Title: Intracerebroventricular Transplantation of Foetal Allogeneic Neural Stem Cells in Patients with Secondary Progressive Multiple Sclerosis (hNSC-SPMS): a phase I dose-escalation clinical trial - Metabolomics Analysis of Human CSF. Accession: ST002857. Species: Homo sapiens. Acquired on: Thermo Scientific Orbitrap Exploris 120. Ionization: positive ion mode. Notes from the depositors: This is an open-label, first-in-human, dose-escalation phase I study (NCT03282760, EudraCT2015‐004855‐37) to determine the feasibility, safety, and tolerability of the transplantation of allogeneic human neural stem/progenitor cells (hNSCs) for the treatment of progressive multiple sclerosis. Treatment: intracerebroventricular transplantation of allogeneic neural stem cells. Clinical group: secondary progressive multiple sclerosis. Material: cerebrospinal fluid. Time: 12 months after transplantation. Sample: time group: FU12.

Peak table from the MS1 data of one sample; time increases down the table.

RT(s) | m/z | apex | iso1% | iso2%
147 | 79.0291 | 9.2e4 | - | -
148 | 520.1388 | 4.3e5 | - | -
148 | 447.0995 | 2.3e5 | - | -
148 | 715.1604 | 1.3e5 | - | -
148 | 766.1274 | 1.2e5 | - | -
148 | 341.0185 | 1.2e5 | - | -
148 | 357.2611 | 5.9e5 | - | -
148 | 691.1392 | 3.9e5 | - | -
148 | 726.1413 | 2.3e5 | - | -
148 | 373.0982 | 7.3e5 | - | -
148 | 724.1439 | 6.5e5 | - | -
148 | 687.1850 | 5.9e5 | - | -
148 | 225.0605 | 5.0e5 | - | -
148 | 356.0692 | 4.0e5 | - | -
148 | 463.2644 | 2.7e5 | - | -
148 | 248.0589 | 6.9e5 | - | -
148 | 843.1441 | 6.0e5 | 72 | 40
148 | 778.1545 | 4.1e5 | 44 | -
148 | 692.1448 | 4.1e5 | - | -
148 | 734.2416 | 3.8e5 | 32 | -
148 | 693.1465 | 2.9e5 | - | -
148 | 695.1437 | 1.5e5 | - | -
148 | 249.0586 | 1.2e5 | - | -
148 | 355.2840 | 7.8e4 | - | -
149 | 677.1230 | 1.7e5 | - | -
149 | 75.0998 | 1.1e5 | - | -
149 | 269.2087 | 1.6e5 | - | -
149 | 911.1322 | 1.5e5 | - | -
149 | 388.2824 | 1.3e5 | - | -
149 | 392.3138 | 1.3e5 | - | -
149 | 158.0964 | 1.1e5 | - | -
149 | 145.9855 | 4.1e5 | - | -
150 | 69.0447 | 1.4e5 | - | -
150 | 531.3506 | 1.6e5 | - | -
150 | 846.1147 | 1.1e5 | 68 | -
150 | 110.5219 | 8.6e4 | - | -
150 | 547.0595 | 7.1e4 | - | -
150 | 427.2668 | 1.8e5 | 27 | -
150 | 523.1828 | 1.2e5 | - | -
150 | 796.2048 | 7.8e4 | - | -
